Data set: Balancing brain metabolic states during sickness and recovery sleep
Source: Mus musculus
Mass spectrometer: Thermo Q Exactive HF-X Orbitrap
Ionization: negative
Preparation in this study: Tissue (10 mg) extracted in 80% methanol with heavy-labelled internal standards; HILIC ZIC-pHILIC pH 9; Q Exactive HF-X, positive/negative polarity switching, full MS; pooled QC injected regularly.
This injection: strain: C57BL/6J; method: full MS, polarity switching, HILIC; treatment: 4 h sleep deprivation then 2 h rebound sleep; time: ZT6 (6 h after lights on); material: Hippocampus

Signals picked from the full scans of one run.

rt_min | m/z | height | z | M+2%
5.03 | 122.036 | 3.6e5 | - | -
5.03 | 118.041 | 3.4e5 | - | -
5.09 | 255.233 | 3.4e6 | - | -
5.09 | 165.075 | 8.5e5 | - | -
5.09 | 173.095 | 5.1e5 | - | -
5.09 | 322.114 | 4.6e5 | - | -
5.13 | 75.009 | 1.2e6 | - | -
5.14 | 328.045 | 1.2e6 | 1 | -
5.14 | 136.034 | 4.1e5 | - | -
5.16 | 93.034 | 3.8e6 | - | -
5.16 | 143.108 | 3.3e6 | - | -
5.16 | 146.046 | 2.4e6 | 1 | -
5.16 | 173.095 | 9.2e5 | - | -
5.16 | 189.040 | 6.8e5 | - | -
5.18 | 84.009 | 1.1e6 | - | -
5.20 | 193.072 | 1.6e6 | 1 | -
5.22 | 121.029 | 4.2e6 | - | -
5.24 | 217.083 | 2.5e6 | - | -
5.24 | 187.072 | 1.3e6 | - | -
5.24 | 173.095 | 1.1e6 | - | -
5.26 | 99.009 | 6.0e5 | - | -
5.26 | 147.045 | 3.9e5 | - | -
5.29 | 106.041 | 2.7e6 | - | -
5.29 | 129.092 | 2.6e6 | - | -
5.31 | 101.061 | 4.4e6 | - | -
5.31 | 121.029 | 4.1e6 | - | -
5.31 | 219.175 | 3.3e6 | - | -
5.31 | 146.046 | 2.3e6 | - | -
5.31 | 73.029 | 2.1e6 | - | -
5.31 | 189.040 | 1.1e6 | 1 | -
5.33 | 124.991 | 4.4e6 | - | -
5.33 | 93.034 | 3.8e6 | - | -
5.33 | 143.108 | 3.4e6 | - | -
5.33 | 85.029 | 1.5e6 | - | -
5.33 | 111.009 | 9.8e5 | - | -
5.33 | 76.970 | 6.6e5 | - | -
5.39 | 135.031 | 1.4e6 | - | -
5.39 | 84.009 | 1.1e6 | 1 | -
5.41 | 96.970 | 1.7e6 | - | -
5.41 | 235.082 | 1.4e6 | - | -
5.41 | 372.971 | 6.4e5 | - | -
5.43 | 101.061 | 4.3e6 | - | -
5.43 | 217.083 | 2.5e6 | - | -
5.43 | 73.029 | 2.0e6 | - | -
5.46 | 106.041 | 2.4e6 | - | -
5.48 | 115.076 | 4.8e6 | - | -
5.50 | 143.108 | 3.3e6 | - | -
5.52 | 146.046 | 1.8e6 | - | -
5.52 | 189.040 | 8.4e5 | - | -
5.56 | 122.036 | 4.7e6 | - | -
5.56 | 135.066 | 4.6e6 | 1 | -
5.56 | 147.068 | 4.0e6 | - | -
5.56 | 150.067 | 3.9e6 | - | -
5.56 | 130.041 | 3.5e6 | - | -
5.56 | 123.056 | 3.4e6 | - | -
5.56 | 175.062 | 3.4e6 | - | -
5.56 | 177.078 | 3.4e6 | - | -
5.56 | 108.020 | 3.3e6 | - | -
5.56 | 118.041 | 3.0e6 | - | -
5.56 | 92.025 | 3.0e6 | - | -
5.56 | 173.083 | 3.0e6 | - | -
5.56 | 105.046 | 2.8e6 | - | -
5.56 | 162.067 | 2.6e6 | - | -
5.56 | 107.025 | 2.3e6 | - | -
5.56 | 111.056 | 2.3e6 | - | -
5.56 | 149.047 | 2.2e6 | - | -
5.56 | 110.036 | 2.2e6 | - | -
5.56 | 124.991 | 2.1e6 | - | -
5.56 | 146.072 | 2.1e6 | - | -
5.56 | 189.078 | 2.1e6 | - | -
5.56 | 186.078 | 2.1e6 | - | -
5.56 | 134.047 | 2.0e6 | - | -
5.56 | 95.025 | 2.0e6 | - | -
5.56 | 172.063 | 2.0e6 | - | -
5.56 | 161.047 | 1.9e6 | - | -
5.56 | 111.020 | 1.9e6 | - | -
5.56 | 144.057 | 1.8e6 | 1 | -
5.56 | 134.072 | 1.8e6 | - | -
5.56 | 90.010 | 1.8e6 | - | -
5.56 | 138.067 | 1.7e6 | - | -
5.56 | 121.041 | 1.6e6 | - | -
5.56 | 173.047 | 1.6e6 | - | -
5.56 | 187.062 | 1.6e6 | - | -
5.56 | 160.052 | 1.6e6 | - | -
5.56 | 125.036 | 1.5e6 | - | -
5.56 | 216.089 | 1.5e6 | - | -
5.56 | 97.041 | 1.4e6 | - | -
5.56 | 184.063 | 1.2e6 | - | -
5.56 | 159.031 | 1.2e6 | - | -
5.56 | 68.014 | 1.2e6 | - | -
5.56 | 140.046 | 1.2e6 | - | -
5.56 | 135.056 | 1.2e6 | - | -
5.56 | 166.062 | 1.1e6 | - | -
5.56 | 185.083 | 1.1e6 | - | -
5.56 | 179.057 | 1.1e6 | - | -
5.56 | 108.057 | 1.1e6 | - | -
5.56 | 152.046 | 1.1e6 | - | -
5.56 | 98.025 | 1.1e6 | - | -
5.56 | 112.041 | 1.1e6 | - | -
5.56 | 127.051 | 1.0e6 | - | -
5.56 | 93.009 | 1.0e6 | - | -
5.56 | 201.078 | 1.0e6 | - | -
5.56 | 137.035 | 9.9e5 | - | -
5.56 | 81.046 | 9.9e5 | - | -
5.56 | 174.067 | 9.5e5 | - | -
5.56 | 139.051 | 9.4e5 | - | -
5.56 | 126.031 | 9.2e5 | - | -
5.56 | 193.073 | 8.4e5 | - | -
5.56 | 204.089 | 8.3e5 | - | -
5.56 | 113.036 | 8.1e5 | - | -
5.56 | 138.031 | 7.8e5 | - | -
5.56 | 177.042 | 7.7e5 | - | -
5.56 | 161.083 | 7.7e5 | - | -
5.56 | 82.030 | 7.7e5 | - | -
5.56 | 135.031 | 7.4e5 | - | -
5.56 | 119.025 | 7.3e5 | - | -
5.56 | 164.083 | 7.2e5 | - | -
5.56 | 237.089 | 7.1e5 | - | -
5.56 | 114.020 | 7.0e5 | - | -
5.56 | 123.020 | 6.4e5 | - | -
5.56 | 199.062 | 6.3e5 | - | -
5.56 | 196.063 | 6.2e5 | - | -
5.56 | 199.074 | 6.0e5 | - | -
5.56 | 143.036 | 5.8e5 | - | -
5.56 | 99.020 | 5.6e5 | - | -
5.56 | 178.073 | 5.5e5 | - | -
5.56 | 169.052 | 5.5e5 | - | -
5.56 | 203.057 | 5.4e5 | - | -
5.56 | 182.047 | 5.4e5 | - | -
5.56 | 185.047 | 5.4e5 | - | -
5.56 | 86.025 | 5.2e5 | - | -
5.56 | 96.057 | 4.8e5 | - | -
5.56 | 93.019 | 4.6e5 | - | -
5.56 | 242.105 | 4.5e5 | - | -
5.56 | 215.094 | 4.3e5 | - | -
5.56 | 112.015 | 4.3e5 | - | -
5.56 | 188.094 | 4.0e5 | - | -
5.56 | 110.025 | 4.0e5 | - | -
5.56 | 155.046 | 3.8e5 | - | -
5.56 | 213.078 | 3.6e5 | - | -
5.56 | 94.030 | 3.6e5 | - | -
5.56 | 119.049 | 3.5e5 | - | -
5.56 | 116.035 | 3.5e5 | - | -
5.56 | 143.082 | 3.4e5 | - | -
5.58 | 162.078 | 4.8e5 | - | -
5.58 | 96.009 | 3.6e5 | - | -
5.60 | 138.020 | 3.2e6 | - | -
5.63 | 115.076 | 4.7e6 | - | -
5.63 | 130.087 | 5.7e5 | - | -
5.65 | 143.108 | 3.3e6 | - | -
5.67 | 121.029 | 4.1e6 | - | -
5.67 | 85.029 | 1.3e6 | - | -
5.69 | 129.092 | 2.4e6 | - | -
5.69 | 199.170 | 1.0e6 | - | -
5.69 | 95.980 | 7.4e5 | - | -
5.69 | 78.919 | 6.2e5 | - | -
5.77 | 138.020 | 3.6e6 | - | -
5.77 | 187.072 | 3.4e6 | - | -
5.77 | 143.108 | 3.3e6 | - | -
5.77 | 93.001 | 8.5e5 | - | -
5.77 | 123.021 | 3.9e5 | - | -
5.79 | 129.092 | 2.5e6 | - | -
5.79 | 169.098 | 8.6e5 | - | -
5.80 | 107.036 | 2.9e6 | - | -
5.80 | 137.104 | 1.7e6 | - | -
5.80 | 109.041 | 1.6e6 | - | -
5.80 | 132.057 | 1.6e6 | - | -
5.80 | 121.052 | 1.2e6 | - | -
5.80 | 163.062 | 9.2e5 | - | -
5.80 | 148.052 | 9.1e5 | - | -
5.80 | 145.052 | 8.4e5 | - | -
5.80 | 91.030 | 6.9e5 | - | -
5.80 | 136.052 | 6.5e5 | - | -
5.80 | 124.052 | 6.0e5 | - | -
5.80 | 134.036 | 6.0e5 | - | -
5.80 | 133.052 | 5.7e5 | - | -
5.80 | 157.051 | 5.7e5 | - | -
5.80 | 120.057 | 5.6e5 | - | -
5.80 | 122.036 | 5.5e5 | - | -
5.80 | 82.041 | 5.0e5 | - | -
5.80 | 147.068 | 4.9e5 | - | -
5.80 | 131.036 | 4.6e5 | - | -
5.80 | 150.067 | 4.3e5 | - | -
5.80 | 130.041 | 4.2e5 | - | -
5.80 | 118.041 | 4.1e5 | - | -
5.82 | 142.917 | 5.2e5 | - | -
5.88 | 143.108 | 3.4e6 | - | -
5.88 | 174.957 | 4.3e5 | - | -
5.90 | 252.935 | 5.7e5 | - | -
5.90 | 94.990 | 3.8e5 | - | -
5.92 | 157.123 | 4.7e6 | - | -
5.92 | 80.917 | 2.6e6 | - | -
5.92 | 78.919 | 2.1e6 | - | -
5.92 | 270.946 | 2.0e6 | 1 | 99
5.92 | 96.970 | 1.8e6 | - | -
5.92 | 171.139 | 1.7e6 | - | -
5.92 | 85.029 | 1.2e6 | - | -
5.92 | 166.994 | 1.2e6 | - | -
5.92 | 115.040 | 9.4e5 | - | -
5.92 | 173.009 | 8.1e5 | - | -
5.92 | 142.917 | 7.3e5 | - | -
5.92 | 76.970 | 6.9e5 | - | -
5.92 | 140.919 | 6.8e5 | - | -
5.92 | 135.945 | 6.7e5 | - | -
5.92 | 254.933 | 5.6e5 | - | -
5.92 | 123.022 | 4.4e5 | - | -
5.92 | 320.092 | 3.8e5 | - | -
5.94 | 84.009 | 1.1e6 | - | -
5.94 | 95.980 | 8.1e5 | - | -
5.94 | 102.056 | 7.1e5 | 1 | -
5.95 | 106.041 | 1.0e6 | - | -
5.99 | 174.957 | 4.6e5 | - | -
6.01 | 116.072 | 4.5e5 | - | -
6.01 | 136.101 | 4.1e5 | - | -
6.01 | 202.108 | 3.9e5 | - | -
6.03 | 138.020 | 3.5e6 | - | -
6.03 | 76.970 | 7.5e5 | - | -
6.03 | 178.072 | 5.6e5 | 1 | -
6.03 | 155.046 | 4.4e5 | - | -
6.05 | 173.009 | 1.2e6 | - | -
6.05 | 169.098 | 1.0e6 | 1 | -
6.05 | 264.109 | 5.7e5 | 1 | -
6.07 | 106.041 | 1.9e6 | 1 | -
6.07 | 107.036 | 5.5e5 | - | -
6.07 | 132.030 | 4.8e5 | - | -
6.07 | 132.057 | 4.0e5 | - | -
6.09 | 102.056 | 7.4e5 | - | -
6.11 | 101.061 | 4.4e6 | - | -
6.11 | 96.977 | 5.5e5 | - | -
6.12 | 93.035 | 3.9e6 | - | -
6.12 | 111.009 | 1.2e6 | - | -
6.12 | 84.009 | 1.2e6 | - | -
6.14 | 121.029 | 4.4e6 | - | -
6.20 | 138.019 | 3.7e6 | - | -
6.20 | 143.108 | 3.7e6 | - | -
6.20 | 85.029 | 1.2e6 | - | -
6.20 | 93.001 | 8.9e5 | - | -
6.22 | 95.980 | 9.0e5 | - | -
6.27 | 115.076 | 4.7e6 | - | -
6.27 | 121.029 | 4.2e6 | - | -
6.27 | 93.034 | 3.9e6 | - | -
6.27 | 73.029 | 2.3e6 | - | -
6.27 | 147.030 | 1.5e6 | - | -
6.27 | 166.993 | 1.1e6 | - | -
6.27 | 152.996 | 1.1e6 | - | -
6.27 | 115.040 | 8.9e5 | - | -
6.27 | 105.019 | 6.1e5 | - | -
6.27 | 92.022 | 3.8e5 | - | -
6.29 | 101.061 | 4.4e6 | - | -
6.29 | 135.031 | 2.6e6 | 1 | -
6.29 | 106.041 | 1.5e6 | - | -
6.29 | 478.161 | 8.3e5 | 1 | -
6.29 | 174.956 | 7.6e5 | - | -
6.29 | 535.154 | 4.1e5 | 1 | -
6.29 | 449.024 | 3.9e5 | 1 | -
6.31 | 268.071 | 4.1e5 | - | -
6.33 | 111.009 | 1.4e6 | - | -
6.33 | 85.029 | 1.2e6 | - | -
6.33 | 76.970 | 8.4e5 | - | -
6.35 | 121.029 | 4.1e6 | - | -
6.35 | 166.994 | 1.2e6 | - | -
6.35 | 254.015 | 5.1e5 | - | -
6.37 | 101.061 | 4.2e6 | - | -
6.37 | 147.030 | 1.9e6 | - | -
6.37 | 148.044 | 1.1e6 | - | -
6.37 | 174.956 | 8.4e5 | - | -
6.39 | 115.076 | 4.8e6 | - | -
6.39 | 123.022 | 6.5e5 | - | -
6.41 | 383.047 | 4.4e5 | - | -
6.41 | 172.958 | 3.9e5 | - | -
6.42 | 129.092 | 2.5e6 | - | -
6.42 | 95.980 | 9.9e5 | - | -
6.42 | 170.997 | 7.0e5 | - | -
6.42 | 391.065 | 5.0e5 | - | -
6.44 | 93.034 | 3.9e6 | - | -
6.44 | 87.045 | 3.3e6 | - | -
6.44 | 174.957 | 8.9e5 | - | -
6.48 | 151.040 | 7.1e5 | - | -
6.50 | 115.076 | 4.7e6 | - | -
6.50 | 138.020 | 3.3e6 | - | -
6.50 | 163.061 | 2.0e6 | 1 | -
6.50 | 87.009 | 1.3e6 | - | -
6.50 | 102.056 | 7.4e5 | - | -
6.50 | 78.959 | 5.2e5 | - | -
6.52 | 148.044 | 3.7e6 | 1 | 5
6.54 | 128.035 | 4.7e6 | - | -
6.54 | 154.057 | 4.3e6 | - | -
6.54 | 121.029 | 4.2e6 | - | -
6.54 | 390.134 | 1.8e6 | 1 | -
6.54 | 84.009 | 1.1e6 | - | -
6.54 | 85.029 | 1.1e6 | - | -
6.54 | 152.535 | 4.3e5 | - | -
6.54 | 350.109 | 3.5e5 | 1 | -
6.56 | 174.956 | 1.0e6 | - | -
6.56 | 76.970 | 9.7e5 | - | -
6.56 | 112.988 | 3.6e5 | - | -
6.58 | 96.977 | 6.7e5 | - | -
6.59 | 135.030 | 3.3e6 | - | -
6.59 | 94.990 | 3.8e5 | - | -
6.61 | 171.139 | 1.6e6 | - | -
6.65 | 73.029 | 1.8e6 | - | -
6.65 | 89.024 | 1.8e6 | - | -
6.65 | 196.065 | 1.3e6 | - | -
6.65 | 372.970 | 9.3e5 | - | -
6.65 | 258.075 | 5.7e5 | 1 | 35
6.65 | 222.098 | 5.6e5 | 1 | -
6.67 | 115.040 | 8.2e5 | - | -
6.69 | 152.996 | 9.4e5 | - | -
6.71 | 142.998 | 8.0e5 | - | -
6.74 | 210.983 | 1.9e6 | - | -
6.74 | 196.065 | 1.8e6 | - | -
6.74 | 111.009 | 1.2e6 | - | -
6.74 | 84.009 | 1.2e6 | - | -
6.74 | 145.014 | 8.6e5 | 1 | -
6.74 | 173.057 | 7.1e5 | - | -
6.76 | 128.035 | 4.7e6 | - | -
6.78 | 73.029 | 1.7e6 | - | -
6.78 | 165.019 | 9.7e5 | 1 | -
6.78 | 489.239 | 4.5e5 | 1 | -
6.80 | 85.029 | 1.1e6 | - | -
6.80 | 96.977 | 7.6e5 | - | -
6.86 | 117.019 | 9.0e5 | - | -
6.88 | 203.083 | 3.5e6 | 1 | -
6.88 | 208.934 | 3.0e6 | - | -
6.88 | 242.078 | 1.6e6 | 1 | -
6.88 | 278.055 | 1.1e6 | 1 | 36
6.88 | 187.097 | 1.0e6 | 1 | -
6.90 | 106.041 | 9.0e5 | - | -
6.91 | 210.932 | 1.2e6 | - | -
6.91 | 96.968 | 3.8e5 | - | -
6.93 | 87.009 | 2.2e6 | - | -
6.93 | 145.014 | 1.2e6 | - | -
6.93 | 189.004 | 9.4e5 | - | -
6.93 | 96.978 | 6.8e5 | - | -
6.93 | 293.997 | 4.1e5 | - | -
6.95 | 121.029 | 3.4e6 | - | -
6.95 | 256.059 | 2.3e6 | 1 | 31
6.95 | 142.998 | 1.6e6 | - | -
6.95 | 111.009 | 1.6e6 | - | -
6.95 | 174.957 | 1.5e6 | - | -
6.97 | 115.076 | 4.0e6 | - | -
6.97 | 147.030 | 3.4e6 | - | -
6.97 | 243.062 | 3.4e6 | 1 | -
6.97 | 76.970 | 7.6e5 | - | -
6.97 | 280.069 | 3.4e5 | - | -
6.99 | 258.075 | 3.8e5 | - | -
6.99 | 153.030 | 3.8e5 | - | -
7.01 | 196.065 | 2.9e6 | 1 | -
7.03 | 116.072 | 1.5e6 | - | -
7.03 | 239.004 | 1.1e6 | - | -
7.03 | 316.981 | 4.8e5 | - | -
7.03 | 98.974 | 4.5e5 | - | -
7.05 | 129.092 | 2.0e6 | - | -
7.05 | 195.811 | 5.3e5 | - | -
7.06 | 122.085 | 1.3e6 | - | -
7.06 | 212.023 | 6.0e5 | - | -
7.06 | 96.962 | 5.5e5 | - | -
7.08 | 121.029 | 3.5e6 | - | -
7.08 | 111.009 | 1.5e6 | - | -
7.08 | 189.040 | 7.9e5 | - | -
7.08 | 143.046 | 3.5e5 | - | -
7.10 | 196.065 | 2.9e6 | - | -
7.10 | 142.998 | 2.4e6 | - | -
7.10 | 269.054 | 1.4e6 | 1 | 29
7.10 | 209.030 | 1.4e6 | - | -
7.10 | 145.014 | 1.3e6 | - | -
7.10 | 158.046 | 4.2e5 | - | -
7.10 | 94.990 | 3.9e5 | - | -
7.12 | 197.808 | 2.7e6 | - | -
7.12 | 181.029 | 2.4e6 | 1 | 7
7.12 | 107.036 | 5.0e5 | - | -
7.12 | 98.974 | 4.7e5 | - | -
7.12 | 211.039 | 4.4e5 | - | -
7.14 | 147.030 | 4.0e6 | - | -
7.14 | 130.957 | 9.4e5 | - | -
7.14 | 132.954 | 4.6e5 | - | -
7.14 | 132.030 | 4.4e5 | - | -
7.16 | 87.009 | 2.2e6 | - | -
7.16 | 294.993 | 1.6e6 | - | -
7.18 | 122.085 | 3.9e6 | - | -
7.18 | 252.066 | 2.0e6 | 1 | 5
7.18 | 169.098 | 8.7e5 | - | -
7.18 | 94.925 | 8.4e5 | - | -
7.18 | 242.080 | 8.3e5 | - | -
7.18 | 188.093 | 4.5e5 | - | -
7.20 | 174.957 | 2.2e6 | - | -
7.20 | 70.946 | 1.8e6 | - | -
7.20 | 111.009 | 1.8e6 | - | -
7.20 | 130.957 | 1.1e6 | - | -
7.20 | 255.035 | 1.1e6 | - | -
7.20 | 330.919 | 1.0e6 | 1 | 47
7.20 | 229.997 | 5.7e5 | - | -
7.20 | 192.088 | 4.9e5 | - | -
7.20 | 139.016 | 3.9e5 | - | -
7.20 | 276.931 | 3.5e5 | - | -
7.21 | 147.030 | 4.5e6 | - | -
7.21 | 187.038 | 3.2e6 | 1 | 34
7.21 | 196.065 | 3.0e6 | - | -
7.21 | 210.932 | 2.4e6 | - | -
7.21 | 215.033 | 1.7e6 | 1 | 30
